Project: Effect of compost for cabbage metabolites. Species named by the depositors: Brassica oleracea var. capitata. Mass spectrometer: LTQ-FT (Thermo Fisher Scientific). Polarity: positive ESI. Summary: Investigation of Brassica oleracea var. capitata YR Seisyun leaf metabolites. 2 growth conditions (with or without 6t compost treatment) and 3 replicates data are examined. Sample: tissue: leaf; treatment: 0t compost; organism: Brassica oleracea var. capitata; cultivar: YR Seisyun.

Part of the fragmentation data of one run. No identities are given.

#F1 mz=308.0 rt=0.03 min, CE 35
175.0 -> I=822; 180.1 -> I=347; 202.0 -> I=2502; 208.2 -> I=773; 209.2 -> I=945; 223.0 -> I=302; 244.0 -> I=8833; 245.2 -> I=1274; 265.9 -> I=5645; 280.0 -> I=10000

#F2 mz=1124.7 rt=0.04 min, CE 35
995.6 -> I=692; 1038.6 -> I=392; 1065.7 -> I=4241; 1066.6 -> I=10000; 1096.7 -> I=351; 1105.7 -> I=883; 1106.7 -> I=2507

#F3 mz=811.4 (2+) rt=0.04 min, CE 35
666.5 -> I=860; 680.4 -> I=4260; 722.8 -> I=1053; 727.9 -> I=513; 736.8 -> I=10000; 788.3 -> I=1344; 789.0 -> I=502; 1065.6 -> I=443; 1164.6 -> I=762; 1165.6 -> I=1056

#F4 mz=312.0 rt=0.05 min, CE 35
204.0 -> I=1917; 206.1 -> I=880; 211.2 -> I=627; 246.1 -> I=6143; 247.1 -> I=2037; 248.1 -> I=3201; 269.2 -> I=600; 269.9 -> I=5386; 283.2 -> I=1613; 284.0 -> I=10000

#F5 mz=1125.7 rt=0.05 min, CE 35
995.7 -> I=704; 996.6 -> I=375; 1066.6 -> I=10000; 1067.6 -> I=6035; 1096.6 -> I=306; 1106.7 -> I=2224; 1107.7 -> I=1582

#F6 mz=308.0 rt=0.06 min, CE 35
175.1 -> I=685; 202.0 -> I=2490; 208.1 -> I=657; 209.2 -> I=840; 244.0 -> I=7500; 245.1 -> I=1200; 266.0 -> I=4683; 280.1 -> I=10000

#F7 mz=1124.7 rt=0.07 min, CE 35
994.6 -> I=586; 995.7 -> I=734; 1038.7 -> I=402; 1065.6 -> I=6206; 1066.6 -> I=10000; 1096.7 -> I=368; 1105.6 -> I=1372; 1106.6 -> I=2466

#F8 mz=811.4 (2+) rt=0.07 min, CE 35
665.9 -> I=710; 680.1 -> I=5396; 722.4 -> I=767; 736.6 -> I=10000; 737.5 -> I=1283; 788.1 -> I=1943; 793.2 -> I=734; 1065.5 -> I=763; 1164.5 -> I=1624; 1165.6 -> I=986

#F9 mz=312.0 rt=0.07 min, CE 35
203.9 -> I=1802; 206.1 -> I=732; 245.4 -> I=694; 246.1 -> I=5303; 247.1 -> I=1882; 248.1 -> I=2817; 269.2 -> I=599; 270.0 -> I=5068; 283.0 -> I=1604; 284.0 -> I=10000

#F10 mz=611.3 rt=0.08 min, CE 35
195.2 -> I=1295; 366.2 -> I=1212; 397.3 -> I=4436; 398.3 -> I=9136; 399.3 -> I=1470; 437.2 -> I=1405; 448.3 -> I=4590; 449.3 -> I=10000; 450.2 -> I=1892; 578.4 -> I=2937

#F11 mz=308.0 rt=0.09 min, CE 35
175.1 -> I=760; 202.1 -> I=2778; 208.1 -> I=530; 209.1 -> I=1004; 223.0 -> I=362; 244.1 -> I=8940; 245.1 -> I=1266; 266.0 -> I=5342; 280.0 -> I=10000

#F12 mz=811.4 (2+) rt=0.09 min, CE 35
666.2 -> I=1440; 680.1 -> I=5464; 681.0 -> I=1964; 722.8 -> I=1337; 736.7 -> I=10000; 737.6 -> I=3416; 788.3 -> I=1475; 793.7 -> I=961; 1164.6 -> I=1036; 1165.6 -> I=1711

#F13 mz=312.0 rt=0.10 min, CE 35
203.9 -> I=1980; 206.0 -> I=1052; 210.0 -> I=608; 211.1 -> I=731; 246.1 -> I=5898; 247.1 -> I=1427; 248.1 -> I=2979; 270.1 -> I=5737; 283.2 -> I=1654; 284.0 -> I=10000

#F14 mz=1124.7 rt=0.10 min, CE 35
994.6 -> I=430; 995.6 -> I=667; 1038.7 -> I=432; 1065.7 -> I=6899; 1066.6 -> I=10000; 1096.7 -> I=382; 1105.7 -> I=1501; 1106.7 -> I=2512

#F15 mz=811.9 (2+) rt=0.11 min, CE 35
666.3 -> I=1204; 680.4 -> I=6816; 723.0 -> I=1893; 736.8 -> I=10000; 737.5 -> I=7246; 788.6 -> I=2769; 793.7 -> I=1318; 802.3 -> I=1014; 1066.5 -> I=968; 1165.6 -> I=1731

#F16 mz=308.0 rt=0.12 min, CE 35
175.0 -> I=919; 202.1 -> I=2388; 208.1 -> I=881; 209.1 -> I=789; 237.9 -> I=347; 244.0 -> I=8247; 245.1 -> I=1191; 265.9 -> I=4954; 280.1 -> I=10000

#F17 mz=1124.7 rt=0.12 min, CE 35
994.6 -> I=735; 995.7 -> I=621; 1037.7 -> I=327; 1038.7 -> I=395; 1065.7 -> I=10000; 1066.6 -> I=8867; 1095.7 -> I=334; 1096.8 -> I=384; 1105.7 -> I=2355; 1106.7 -> I=2295

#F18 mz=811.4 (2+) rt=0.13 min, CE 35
666.1 -> I=1960; 680.1 -> I=7207; 681.0 -> I=1147; 722.7 -> I=1886; 736.4 -> I=7563; 737.0 -> I=10000; 788.1 -> I=2729; 793.3 -> I=1064; 1164.6 -> I=2314; 1165.5 -> I=1642

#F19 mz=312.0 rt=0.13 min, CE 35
177.0 -> I=793; 204.0 -> I=1803; 206.0 -> I=767; 211.2 -> I=684; 246.0 -> I=6074; 247.1 -> I=1194; 248.0 -> I=3103; 269.9 -> I=5410; 283.3 -> I=1428; 284.0 -> I=10000

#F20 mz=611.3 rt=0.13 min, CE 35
195.2 -> I=1327; 366.3 -> I=1014; 397.3 -> I=4004; 398.3 -> I=9160; 399.3 -> I=1476; 437.2 -> I=1245; 448.2 -> I=4224; 449.2 -> I=10000; 450.3 -> I=1669; 578.3 -> I=2947

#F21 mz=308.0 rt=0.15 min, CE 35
175.1 -> I=833; 180.1 -> I=304; 202.0 -> I=2720; 208.1 -> I=712; 209.2 -> I=943; 238.1 -> I=317; 244.0 -> I=8428; 245.2 -> I=1085; 266.0 -> I=5391; 280.0 -> I=10000

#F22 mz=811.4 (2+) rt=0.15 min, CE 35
666.1 -> I=1080; 680.1 -> I=4500; 681.0 -> I=916; 722.7 -> I=1060; 736.6 -> I=10000; 737.4 -> I=1660; 788.1 -> I=1378; 793.2 -> I=738; 1164.6 -> I=1495; 1165.6 -> I=1157

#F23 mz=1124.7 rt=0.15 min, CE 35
863.6 -> I=350; 994.6 -> I=617; 995.7 -> I=703; 1038.7 -> I=406; 1065.7 -> I=9727; 1066.6 -> I=10000; 1095.7 -> I=376; 1096.7 -> I=363; 1105.7 -> I=2271; 1106.7 -> I=2384

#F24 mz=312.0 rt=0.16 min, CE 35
204.0 -> I=1974; 206.1 -> I=1160; 211.1 -> I=626; 246.1 -> I=6196; 247.1 -> I=1273; 248.1 -> I=3423; 269.2 -> I=646; 270.0 -> I=5635; 283.2 -> I=1531; 284.0 -> I=10000

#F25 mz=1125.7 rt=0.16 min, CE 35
995.8 -> I=554; 996.6 -> I=610; 1039.6 -> I=488; 1066.6 -> I=9482; 1067.6 -> I=10000; 1096.7 -> I=342; 1097.7 -> I=359; 1106.7 -> I=1930; 1107.7 -> I=2876

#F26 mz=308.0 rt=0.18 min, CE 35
175.0 -> I=941; 202.0 -> I=2235; 208.1 -> I=559; 209.1 -> I=582; 244.0 -> I=8237; 245.1 -> I=1349; 265.9 -> I=5054; 280.1 -> I=10000

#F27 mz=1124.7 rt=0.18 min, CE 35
994.6 -> I=550; 995.6 -> I=576; 1038.7 -> I=447; 1065.7 -> I=8525; 1066.7 -> I=10000; 1096.7 -> I=436; 1105.7 -> I=1812; 1106.7 -> I=2517

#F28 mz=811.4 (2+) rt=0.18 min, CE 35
666.2 -> I=1516; 680.2 -> I=4148; 681.0 -> I=1080; 722.7 -> I=1022; 736.7 -> I=10000; 737.5 -> I=2008; 788.2 -> I=1869; 793.3 -> I=748; 1164.5 -> I=1255; 1165.6 -> I=1157

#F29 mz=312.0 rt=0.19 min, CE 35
203.9 -> I=2023; 206.1 -> I=985; 211.1 -> I=796; 245.1 -> I=698; 246.1 -> I=5942; 247.1 -> I=1589; 248.1 -> I=3181; 269.9 -> I=5420; 283.1 -> I=1781; 284.0 -> I=10000

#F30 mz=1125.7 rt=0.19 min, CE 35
995.7 -> I=618; 996.6 -> I=401; 1038.7 -> I=309; 1066.6 -> I=10000; 1067.6 -> I=5693; 1096.7 -> I=370; 1106.6 -> I=2156; 1107.7 -> I=1510

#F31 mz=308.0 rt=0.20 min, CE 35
175.0 -> I=928; 180.3 -> I=340; 202.0 -> I=2581; 208.1 -> I=661; 209.1 -> I=864; 238.1 -> I=334; 244.1 -> I=8477; 245.1 -> I=1102; 266.0 -> I=4773; 280.0 -> I=10000

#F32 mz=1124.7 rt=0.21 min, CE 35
994.6 -> I=557; 995.6 -> I=589; 1038.6 -> I=397; 1065.6 -> I=8076; 1066.6 -> I=10000; 1105.7 -> I=1952; 1106.6 -> I=2378

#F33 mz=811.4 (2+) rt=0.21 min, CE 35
666.1 -> I=1302; 680.1 -> I=4502; 681.0 -> I=735; 722.6 -> I=1100; 736.6 -> I=10000; 737.4 -> I=1609; 788.1 -> I=1582; 793.2 -> I=746; 1164.6 -> I=1630; 1165.6 -> I=992

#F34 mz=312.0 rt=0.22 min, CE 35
204.0 -> I=1896; 206.0 -> I=916; 211.1 -> I=588; 245.4 -> I=676; 246.1 -> I=5347; 247.1 -> I=1603; 248.1 -> I=3164; 269.9 -> I=5532; 283.1 -> I=1254; 284.0 -> I=10000

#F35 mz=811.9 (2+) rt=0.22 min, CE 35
666.5 -> I=1554; 680.2 -> I=4663; 681.0 -> I=1887; 722.9 -> I=1532; 736.8 -> I=10000; 737.5 -> I=4592; 788.6 -> I=3398; 793.7 -> I=1161; 802.2 -> I=936; 1165.5 -> I=2062

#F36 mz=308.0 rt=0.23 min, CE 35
175.0 -> I=801; 180.1 -> I=386; 202.1 -> I=2859; 208.2 -> I=525; 209.3 -> I=776; 238.0 -> I=348; 244.1 -> I=10000; 245.1 -> I=1099; 266.1 -> I=4993; 280.0 -> I=9800

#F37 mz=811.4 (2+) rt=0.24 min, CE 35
666.2 -> I=1305; 680.1 -> I=4651; 681.0 -> I=909; 723.1 -> I=858; 736.6 -> I=10000; 737.5 -> I=1633; 788.2 -> I=2112; 1065.5 -> I=747; 1164.6 -> I=1671; 1165.6 -> I=907

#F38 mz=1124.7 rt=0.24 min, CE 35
994.6 -> I=795; 995.6 -> I=553; 1038.6 -> I=402; 1065.7 -> I=10000; 1066.6 -> I=9043; 1095.7 -> I=333; 1096.7 -> I=305; 1105.7 -> I=2257; 1106.7 -> I=2290

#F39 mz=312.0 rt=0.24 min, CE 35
203.9 -> I=2177; 206.0 -> I=945; 210.1 -> I=600; 211.1 -> I=700; 246.1 -> I=5923; 247.0 -> I=1554; 248.0 -> I=3518; 269.9 -> I=5615; 283.1 -> I=1431; 284.0 -> I=10000

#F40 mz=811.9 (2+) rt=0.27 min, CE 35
666.9 -> I=993; 680.2 -> I=2671; 681.0 -> I=2705; 723.6 -> I=758; 737.1 -> I=10000; 738.1 -> I=1306; 788.7 -> I=2098; 1165.6 -> I=1433; 1166.6 -> I=828; 1223.8 -> I=710

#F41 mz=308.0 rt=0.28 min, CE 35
175.0 -> I=988; 180.1 -> I=382; 202.0 -> I=2729; 208.1 -> I=760; 209.0 -> I=753; 244.0 -> I=9565; 245.1 -> I=1323; 265.9 -> I=5449; 280.0 -> I=10000

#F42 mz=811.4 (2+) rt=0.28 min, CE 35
666.1 -> I=965; 679.9 -> I=2238; 680.6 -> I=3315; 722.7 -> I=1152; 736.6 -> I=10000; 737.5 -> I=1482; 788.1 -> I=1440; 1065.5 -> I=673; 1164.5 -> I=1310; 1165.6 -> I=1218

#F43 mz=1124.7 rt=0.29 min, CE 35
994.6 -> I=854; 995.6 -> I=710; 1037.7 -> I=398; 1038.7 -> I=379; 1065.7 -> I=10000; 1066.6 -> I=9268; 1095.6 -> I=366; 1096.7 -> I=444; 1105.6 -> I=2351; 1106.7 -> I=2240

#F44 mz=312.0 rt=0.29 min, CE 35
177.1 -> I=626; 204.0 -> I=2356; 206.1 -> I=1002; 211.2 -> I=747; 246.1 -> I=6577; 247.0 -> I=1687; 248.1 -> I=3704; 269.9 -> I=5854; 283.4 -> I=1472; 284.0 -> I=10000

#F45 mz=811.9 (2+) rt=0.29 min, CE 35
666.3 -> I=1272; 680.4 -> I=6646; 723.1 -> I=1501; 736.8 -> I=10000; 737.5 -> I=6143; 788.6 -> I=2397; 794.1 -> I=1028; 1066.6 -> I=1030; 1165.6 -> I=1946; 1166.6 -> I=1039

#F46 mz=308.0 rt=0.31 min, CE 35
175.1 -> I=826; 202.0 -> I=2749; 208.1 -> I=583; 209.1 -> I=938; 244.1 -> I=8511; 245.2 -> I=1106; 266.0 -> I=5400; 280.0 -> I=10000

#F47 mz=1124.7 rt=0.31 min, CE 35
994.7 -> I=405; 995.7 -> I=587; 1038.7 -> I=452; 1065.6 -> I=4363; 1066.6 -> I=10000; 1096.6 -> I=378; 1105.8 -> I=1192; 1106.7 -> I=2314

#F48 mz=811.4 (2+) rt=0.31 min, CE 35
666.7 -> I=1327; 680.2 -> I=5503; 681.0 -> I=1469; 722.7 -> I=1267; 736.7 -> I=10000; 737.5 -> I=2769; 788.4 -> I=2249; 1164.6 -> I=1355; 1165.6 -> I=2019; 1222.7 -> I=955

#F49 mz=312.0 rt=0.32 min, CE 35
177.0 -> I=609; 203.9 -> I=2069; 206.1 -> I=936; 211.1 -> I=608; 246.0 -> I=5137; 247.1 -> I=1405; 248.1 -> I=2983; 270.0 -> I=5620; 283.2 -> I=1010; 284.0 -> I=10000

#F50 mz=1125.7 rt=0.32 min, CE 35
995.7 -> I=794; 996.7 -> I=515; 1038.7 -> I=358; 1039.6 -> I=315; 1066.0 -> I=1272; 1066.7 -> I=10000; 1067.6 -> I=8252; 1096.7 -> I=324; 1106.6 -> I=2468; 1107.7 -> I=2377

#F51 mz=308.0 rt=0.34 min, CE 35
175.1 -> I=887; 202.1 -> I=3003; 208.1 -> I=907; 209.1 -> I=1121; 216.1 -> I=336; 238.0 -> I=356; 244.1 -> I=9727; 245.1 -> I=1407; 265.9 -> I=5903; 280.1 -> I=10000

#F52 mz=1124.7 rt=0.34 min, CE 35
994.6 -> I=533; 995.6 -> I=737; 1038.7 -> I=340; 1065.7 -> I=7432; 1066.6 -> I=10000; 1096.7 -> I=443; 1105.8 -> I=2152; 1106.7 -> I=2291

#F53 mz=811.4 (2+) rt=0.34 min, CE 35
666.2 -> I=1915; 680.3 -> I=5859; 722.8 -> I=1019; 728.4 -> I=999; 736.8 -> I=10000; 737.6 -> I=3091; 788.4 -> I=2803; 793.7 -> I=1340; 1165.5 -> I=1447; 1222.7 -> I=963

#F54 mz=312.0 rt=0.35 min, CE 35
176.9 -> I=593; 204.0 -> I=1943; 206.0 -> I=952; 211.1 -> I=745; 246.1 -> I=6167; 247.1 -> I=1625; 248.1 -> I=3230; 269.9 -> I=5972; 283.3 -> I=1554; 284.0 -> I=10000

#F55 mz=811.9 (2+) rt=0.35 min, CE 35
666.3 -> I=1115; 680.4 -> I=6250; 723.0 -> I=1455; 736.9 -> I=10000; 737.6 -> I=4180; 788.5 -> I=2288; 793.8 -> I=1155; 802.3 -> I=931; 1165.5 -> I=1968; 1166.5 -> I=873

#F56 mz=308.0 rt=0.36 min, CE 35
175.0 -> I=773; 202.0 -> I=2861; 208.1 -> I=650; 209.2 -> I=668; 223.0 -> I=370; 238.0 -> I=357; 244.0 -> I=8882; 245.1 -> I=1237; 266.0 -> I=5942; 280.0 -> I=10000

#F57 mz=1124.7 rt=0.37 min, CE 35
994.6 -> I=695; 995.7 -> I=760; 1037.7 -> I=435; 1038.6 -> I=410; 1065.7 -> I=9253; 1066.6 -> I=10000; 1095.6 -> I=389; 1096.7 -> I=309; 1105.7 -> I=2230; 1106.6 -> I=2394

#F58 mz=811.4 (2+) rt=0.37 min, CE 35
666.1 -> I=1348; 680.1 -> I=4834; 681.1 -> I=941; 723.1 -> I=954; 736.6 -> I=10000; 737.5 -> I=1906; 788.1 -> I=1771; 793.6 -> I=814; 1164.5 -> I=1735; 1165.6 -> I=1178

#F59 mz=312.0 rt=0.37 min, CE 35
176.9 -> I=632; 204.0 -> I=1599; 206.1 -> I=859; 211.1 -> I=530; 246.0 -> I=5361; 247.1 -> I=1008; 248.0 -> I=2598; 248.9 -> I=378; 270.0 -> I=5000; 284.0 -> I=10000

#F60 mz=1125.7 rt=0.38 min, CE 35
995.7 -> I=766; 996.6 -> I=625; 1038.8 -> I=396; 1066.1 -> I=1520; 1066.7 -> I=8643; 1067.6 -> I=10000; 1096.7 -> I=360; 1097.6 -> I=416; 1106.7 -> I=2147; 1107.7 -> I=2681

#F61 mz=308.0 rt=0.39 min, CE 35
175.1 -> I=839; 202.1 -> I=2656; 208.1 -> I=692; 209.2 -> I=877; 244.0 -> I=8247; 245.1 -> I=1177; 266.0 -> I=5200; 280.0 -> I=10000

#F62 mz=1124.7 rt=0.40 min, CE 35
994.6 -> I=747; 995.6 -> I=759; 1037.8 -> I=360; 1038.7 -> I=396; 1065.7 -> I=9956; 1066.7 -> I=10000; 1095.6 -> I=334; 1096.6 -> I=383; 1105.6 -> I=2296; 1106.6 -> I=2412

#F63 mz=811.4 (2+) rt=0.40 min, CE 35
666.5 -> I=953; 680.2 -> I=5532; 681.0 -> I=1038; 723.1 -> I=1197; 736.7 -> I=10000; 737.4 -> I=2427; 788.5 -> I=1931; 1065.5 -> I=704; 1164.5 -> I=1399; 1165.6 -> I=1505

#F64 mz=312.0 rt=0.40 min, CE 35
204.0 -> I=1926; 206.0 -> I=873; 210.1 -> I=681; 246.0 -> I=5869; 247.1 -> I=1653; 248.1 -> I=3005; 269.1 -> I=732; 270.0 -> I=5020; 283.2 -> I=1420; 284.1 -> I=10000

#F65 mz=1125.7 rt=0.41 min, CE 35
995.6 -> I=724; 996.7 -> I=611; 1038.7 -> I=365; 1066.0 -> I=1244; 1066.7 -> I=10000; 1067.6 -> I=8022; 1096.6 -> I=407; 1097.6 -> I=303; 1106.6 -> I=2428; 1107.7 -> I=2115

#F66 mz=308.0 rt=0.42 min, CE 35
175.1 -> I=867; 180.1 -> I=330; 202.1 -> I=3025; 208.1 -> I=845; 209.2 -> I=845; 244.1 -> I=8999; 245.2 -> I=1198; 266.0 -> I=5483; 280.0 -> I=10000

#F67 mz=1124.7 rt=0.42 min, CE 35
994.6 -> I=559; 995.6 -> I=753; 1038.7 -> I=363; 1065.7 -> I=7915; 1066.6 -> I=10000; 1096.8 -> I=334; 1105.7 -> I=1797; 1106.7 -> I=2529

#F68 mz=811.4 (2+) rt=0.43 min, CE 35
680.1 -> I=4941; 680.9 -> I=881; 723.0 -> I=936; 736.6 -> I=10000; 737.4 -> I=1685; 787.8 -> I=978; 788.7 -> I=1404; 793.4 -> I=865; 1164.6 -> I=1569; 1165.5 -> I=1088

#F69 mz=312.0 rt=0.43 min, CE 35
204.0 -> I=1996; 206.0 -> I=990; 211.1 -> I=668; 246.1 -> I=5430; 247.1 -> I=1722; 248.1 -> I=2842; 269.1 -> I=641; 270.0 -> I=4717; 283.2 -> I=1713; 284.0 -> I=10000

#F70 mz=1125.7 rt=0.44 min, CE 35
995.6 -> I=793; 996.7 -> I=668; 1038.6 -> I=354; 1039.8 -> I=361; 1065.8 -> I=1346; 1066.6 -> I=10000; 1067.6 -> I=9771; 1097.8 -> I=347; 1106.6 -> I=2629; 1107.6 -> I=2418

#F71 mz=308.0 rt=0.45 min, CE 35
175.1 -> I=805; 202.1 -> I=2979; 208.1 -> I=851; 209.2 -> I=816; 238.0 -> I=302; 244.1 -> I=8994; 245.0 -> I=1241; 265.9 -> I=5684; 280.0 -> I=10000

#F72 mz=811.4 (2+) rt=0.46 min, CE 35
666.6 -> I=1160; 679.8 -> I=1957; 680.5 -> I=4485; 723.2 -> I=900; 736.6 -> I=10000; 737.5 -> I=2329; 788.1 -> I=2195; 801.9 -> I=897; 1164.5 -> I=1534; 1165.6 -> I=1313

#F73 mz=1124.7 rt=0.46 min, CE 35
994.5 -> I=606; 995.6 -> I=768; 1038.6 -> I=343; 1065.7 -> I=7974; 1066.7 -> I=10000; 1095.7 -> I=337; 1096.7 -> I=410; 1105.6 -> I=1681; 1106.6 -> I=2627

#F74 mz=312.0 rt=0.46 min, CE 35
177.1 -> I=677; 204.0 -> I=1724; 206.1 -> I=925; 245.4 -> I=814; 246.1 -> I=5791; 247.1 -> I=1536; 248.1 -> I=3342; 270.0 -> I=4905; 283.2 -> I=2068; 284.1 -> I=10000

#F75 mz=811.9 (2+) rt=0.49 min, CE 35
666.2 -> I=1389; 680.2 -> I=5039; 680.9 -> I=3186; 722.8 -> I=1214; 736.7 -> I=10000; 737.5 -> I=9160; 788.4 -> I=1694; 789.1 -> I=1986; 1165.5 -> I=2158; 1166.6 -> I=1383

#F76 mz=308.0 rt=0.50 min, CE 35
175.1 -> I=811; 180.1 -> I=353; 202.0 -> I=2720; 208.1 -> I=760; 209.1 -> I=809; 244.1 -> I=8462; 245.1 -> I=1182; 265.9 -> I=5195; 280.0 -> I=10000

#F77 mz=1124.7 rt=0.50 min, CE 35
994.6 -> I=786; 995.6 -> I=803; 1037.6 -> I=324; 1038.6 -> I=468; 1065.6 -> I=9736; 1066.6 -> I=10000; 1095.6 -> I=307; 1096.8 -> I=397; 1105.6 -> I=2145; 1106.7 -> I=2440

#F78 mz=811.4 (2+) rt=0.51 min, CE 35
666.1 -> I=1124; 680.1 -> I=4338; 681.0 -> I=931; 722.7 -> I=912; 736.7 -> I=10000; 737.5 -> I=1410; 788.2 -> I=1534; 1164.5 -> I=1178; 1165.6 -> I=1299; 1221.6 -> I=585

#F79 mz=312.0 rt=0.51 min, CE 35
177.0 -> I=755; 204.1 -> I=1942; 206.1 -> I=1080; 211.1 -> I=627; 246.1 -> I=6665; 247.1 -> I=1969; 248.0 -> I=3455; 270.0 -> I=6206; 283.2 -> I=1753; 284.0 -> I=10000

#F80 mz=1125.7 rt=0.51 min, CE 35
995.6 -> I=712; 996.6 -> I=486; 1039.7 -> I=302; 1066.6 -> I=10000; 1067.7 -> I=7300; 1096.7 -> I=337; 1106.7 -> I=2228; 1107.7 -> I=1893

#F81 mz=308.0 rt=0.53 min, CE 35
175.1 -> I=941; 180.1 -> I=300; 202.1 -> I=2820; 208.2 -> I=844; 209.2 -> I=1038; 244.0 -> I=9019; 245.1 -> I=1362; 266.0 -> I=4929; 280.0 -> I=10000

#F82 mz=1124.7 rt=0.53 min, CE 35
994.5 -> I=777; 995.7 -> I=731; 1037.7 -> I=438; 1038.7 -> I=399; 1065.7 -> I=9902; 1066.6 -> I=10000; 1095.6 -> I=368; 1096.7 -> I=329; 1105.7 -> I=2456; 1106.7 -> I=2495

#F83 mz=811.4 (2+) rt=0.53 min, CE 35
666.1 -> I=1794; 680.1 -> I=7720; 722.6 -> I=2062; 736.4 -> I=10000; 737.0 -> I=8896; 788.2 -> I=3247; 1065.5 -> I=1212; 1164.5 -> I=2612; 1165.6 -> I=1561; 1221.6 -> I=1154

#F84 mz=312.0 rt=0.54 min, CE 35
177.1 -> I=619; 204.0 -> I=1836; 206.0 -> I=989; 211.2 -> I=668; 246.1 -> I=5195; 247.1 -> I=1594; 248.0 -> I=3486; 270.1 -> I=5205; 283.1 -> I=957; 284.0 -> I=10000

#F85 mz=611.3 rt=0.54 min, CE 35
195.1 -> I=1268; 397.3 -> I=4065; 398.3 -> I=8901; 399.3 -> I=1979; 437.2 -> I=1278; 448.2 -> I=3865; 449.3 -> I=10000; 450.2 -> I=3337; 578.3 -> I=2446; 579.4 -> I=1429

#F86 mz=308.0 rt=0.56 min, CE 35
175.1 -> I=778; 202.1 -> I=2673; 208.1 -> I=700; 209.1 -> I=938; 244.0 -> I=8218; 245.1 -> I=1151; 266.0 -> I=4976; 280.0 -> I=10000

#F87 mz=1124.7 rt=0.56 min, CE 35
994.6 -> I=826; 995.7 -> I=716; 1037.7 -> I=316; 1038.7 -> I=348; 1065.7 -> I=8677; 1066.6 -> I=10000; 1096.7 -> I=331; 1105.7 -> I=2069; 1106.7 -> I=2668

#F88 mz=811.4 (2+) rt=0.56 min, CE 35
666.1 -> I=1190; 680.1 -> I=4395; 680.9 -> I=886; 723.1 -> I=1036; 736.6 -> I=10000; 737.4 -> I=1685; 788.1 -> I=1987; 1065.6 -> I=682; 1164.6 -> I=1504; 1165.5 -> I=1050

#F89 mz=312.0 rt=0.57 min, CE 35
177.1 -> I=613; 204.1 -> I=2050; 206.1 -> I=722; 210.1 -> I=542; 246.0 -> I=5210; 247.1 -> I=1508; 248.1 -> I=3108; 270.0 -> I=5962; 283.0 -> I=1066; 284.0 -> I=10000

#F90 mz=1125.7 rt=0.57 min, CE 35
995.6 -> I=505; 996.7 -> I=569; 1039.6 -> I=357; 1066.6 -> I=7441; 1067.6 -> I=10000; 1097.6 -> I=313; 1106.8 -> I=1648; 1107.7 -> I=2292

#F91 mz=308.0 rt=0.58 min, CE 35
175.1 -> I=864; 202.1 -> I=2424; 208.1 -> I=735; 209.2 -> I=1035; 244.0 -> I=8555; 245.1 -> I=1316; 266.0 -> I=5146; 280.0 -> I=10000

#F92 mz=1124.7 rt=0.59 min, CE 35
995.7 -> I=657; 1038.6 -> I=319; 1065.7 -> I=4578; 1066.7 -> I=10000; 1105.7 -> I=902; 1106.6 -> I=2749

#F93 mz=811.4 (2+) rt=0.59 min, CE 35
680.2 -> I=5068; 680.9 -> I=1953; 722.8 -> I=1421; 736.7 -> I=10000; 737.4 -> I=2944; 788.5 -> I=2671; 793.8 -> I=1454; 1164.5 -> I=1047; 1165.5 -> I=2416; 1222.5 -> I=958

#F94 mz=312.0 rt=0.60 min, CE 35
204.1 -> I=1810; 206.1 -> I=829; 210.2 -> I=573; 211.2 -> I=605; 246.0 -> I=5410; 247.2 -> I=1682; 248.0 -> I=2837; 269.9 -> I=5117; 283.2 -> I=1343; 284.1 -> I=10000

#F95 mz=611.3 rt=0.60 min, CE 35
195.1 -> I=1204; 397.3 -> I=3674; 398.3 -> I=8438; 399.2 -> I=2791; 437.2 -> I=1129; 448.3 -> I=3867; 449.3 -> I=10000; 450.2 -> I=3782; 578.3 -> I=2158; 579.3 -> I=1332

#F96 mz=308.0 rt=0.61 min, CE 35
175.1 -> I=790; 180.1 -> I=323; 202.0 -> I=2969; 208.1 -> I=1048; 209.2 -> I=991; 216.0 -> I=310; 244.0 -> I=9785; 245.1 -> I=1448; 265.9 -> I=5977; 280.0 -> I=10000

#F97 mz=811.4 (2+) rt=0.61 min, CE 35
666.4 -> I=1493; 679.8 -> I=1304; 680.5 -> I=4036; 723.1 -> I=1305; 736.7 -> I=10000; 737.5 -> I=2639; 788.3 -> I=1880; 788.9 -> I=839; 1164.6 -> I=1268; 1165.6 -> I=1558

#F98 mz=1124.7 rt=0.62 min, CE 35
994.5 -> I=720; 995.7 -> I=713; 1037.8 -> I=324; 1038.8 -> I=323; 1065.7 -> I=9834; 1066.7 -> I=10000; 1095.6 -> I=384; 1096.7 -> I=370; 1105.7 -> I=2267; 1106.7 -> I=2742

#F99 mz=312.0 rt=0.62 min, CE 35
203.9 -> I=2024; 206.1 -> I=865; 210.2 -> I=709; 211.2 -> I=663; 246.1 -> I=6782; 247.1 -> I=1393; 248.1 -> I=3333; 270.0 -> I=6279; 283.2 -> I=1816; 284.0 -> I=10000

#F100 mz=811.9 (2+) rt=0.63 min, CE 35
666.5 -> I=1737; 680.5 -> I=6821; 722.8 -> I=1174; 736.8 -> I=10000; 737.5 -> I=7896; 788.4 -> I=2002; 789.0 -> I=1819; 794.2 -> I=1105; 802.2 -> I=989; 1165.6 -> I=2008

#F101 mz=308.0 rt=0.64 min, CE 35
175.1 -> I=823; 180.1 -> I=325; 202.1 -> I=2979; 208.3 -> I=962; 209.2 -> I=778; 244.1 -> I=9219; 245.1 -> I=1359; 266.0 -> I=6074; 280.0 -> I=10000

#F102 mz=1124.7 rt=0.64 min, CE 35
994.5 -> I=689; 995.6 -> I=759; 1037.6 -> I=300; 1038.7 -> I=327; 1065.7 -> I=8735; 1066.7 -> I=10000; 1096.6 -> I=348; 1105.7 -> I=1984; 1106.7 -> I=2805

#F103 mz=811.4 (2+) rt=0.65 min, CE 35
666.2 -> I=1420; 679.8 -> I=2651; 680.6 -> I=4805; 722.5 -> I=924; 736.3 -> I=5571; 737.0 -> I=10000; 788.1 -> I=2578; 1065.6 -> I=963; 1164.6 -> I=2356; 1165.6 -> I=1415

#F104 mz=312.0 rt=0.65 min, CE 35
177.1 -> I=592; 204.0 -> I=1622; 206.1 -> I=1054; 211.0 -> I=528; 246.0 -> I=5557; 247.1 -> I=975; 248.0 -> I=2832; 249.0 -> I=535; 269.9 -> I=5439; 284.0 -> I=10000

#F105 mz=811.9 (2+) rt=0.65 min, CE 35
666.2 -> I=923; 680.2 -> I=4346; 681.1 -> I=2047; 723.0 -> I=1542; 736.8 -> I=10000; 737.5 -> I=4463; 788.6 -> I=2241; 793.9 -> I=1427; 1165.5 -> I=1613; 1166.5 -> I=848

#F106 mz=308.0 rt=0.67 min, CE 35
175.0 -> I=787; 180.2 -> I=332; 202.0 -> I=2551; 208.1 -> I=863; 209.1 -> I=701; 244.0 -> I=8506; 245.0 -> I=1102; 265.9 -> I=5210; 280.0 -> I=10000

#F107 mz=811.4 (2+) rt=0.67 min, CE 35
666.1 -> I=1912; 680.1 -> I=7290; 681.0 -> I=1213; 722.6 -> I=1954; 736.3 -> I=7739; 737.0 -> I=10000; 788.2 -> I=2732; 793.2 -> I=1121; 1164.5 -> I=2375; 1165.6 -> I=1827

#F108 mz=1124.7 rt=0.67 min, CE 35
994.5 -> I=723; 995.6 -> I=703; 1037.6 -> I=307; 1038.7 -> I=352; 1065.7 -> I=10000; 1066.7 -> I=9980; 1095.6 -> I=349; 1096.8 -> I=366; 1105.7 -> I=2217; 1106.6 -> I=2891

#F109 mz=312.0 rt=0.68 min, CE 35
177.1 -> I=612; 204.1 -> I=2048; 206.1 -> I=1187; 211.2 -> I=705; 246.1 -> I=5913; 247.1 -> I=1685; 248.0 -> I=3035; 269.9 -> I=5156; 283.0 -> I=1339; 284.0 -> I=10000

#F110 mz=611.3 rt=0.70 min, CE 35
195.1 -> I=1323; 397.2 -> I=4038; 398.2 -> I=9321; 399.3 -> I=3372; 437.2 -> I=1401; 448.3 -> I=4368; 449.3 -> I=10000; 450.3 -> I=4043; 578.4 -> I=2184; 579.3 -> I=1439

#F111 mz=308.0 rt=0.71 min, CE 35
175.0 -> I=517; 180.1 -> I=325; 202.1 -> I=2954; 208.2 -> I=863; 209.2 -> I=1080; 244.0 -> I=8433; 245.1 -> I=1296; 265.9 -> I=4829; 280.1 -> I=10000

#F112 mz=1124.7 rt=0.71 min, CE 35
994.6 -> I=743; 995.6 -> I=750; 1037.7 -> I=402; 1038.7 -> I=516; 1065.6 -> I=10000; 1066.6 -> I=9644; 1095.6 -> I=349; 1096.7 -> I=343; 1105.7 -> I=2180; 1106.6 -> I=2532

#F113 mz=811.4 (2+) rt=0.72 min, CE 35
666.6 -> I=1208; 680.3 -> I=5679; 722.7 -> I=1086; 736.3 -> I=1617; 737.0 -> I=10000; 788.5 -> I=2683; 1164.6 -> I=1010; 1165.6 -> I=1720; 1166.6 -> I=657; 1222.6 -> I=682

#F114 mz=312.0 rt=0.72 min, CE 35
204.0 -> I=1750; 206.1 -> I=836; 211.1 -> I=552; 245.2 -> I=636; 246.1 -> I=5610; 247.1 -> I=1284; 248.1 -> I=2593; 270.0 -> I=5352; 283.0 -> I=1040; 284.0 -> I=10000

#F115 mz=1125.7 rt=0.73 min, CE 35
995.6 -> I=645; 996.6 -> I=572; 1038.7 -> I=366; 1066.6 -> I=10000; 1067.6 -> I=7202; 1096.7 -> I=318; 1106.7 -> I=2438; 1107.7 -> I=2126

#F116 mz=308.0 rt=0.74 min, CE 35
175.1 -> I=884; 180.2 -> I=392; 202.1 -> I=2822; 208.2 -> I=515; 209.2 -> I=865; 223.0 -> I=339; 244.0 -> I=8481; 245.1 -> I=1104; 266.0 -> I=5352; 280.0 -> I=10000

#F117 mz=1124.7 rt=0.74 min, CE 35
994.6 -> I=529; 995.7 -> I=756; 1038.6 -> I=364; 1065.7 -> I=6899; 1066.6 -> I=10000; 1096.7 -> I=442; 1105.8 -> I=1797; 1106.7 -> I=2196

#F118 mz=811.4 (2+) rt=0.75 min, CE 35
666.3 -> I=1536; 680.2 -> I=5283; 680.9 -> I=1475; 723.1 -> I=1121; 736.7 -> I=10000; 737.4 -> I=3030; 788.2 -> I=1848; 793.6 -> I=1267; 1164.7 -> I=1354; 1165.6 -> I=1643
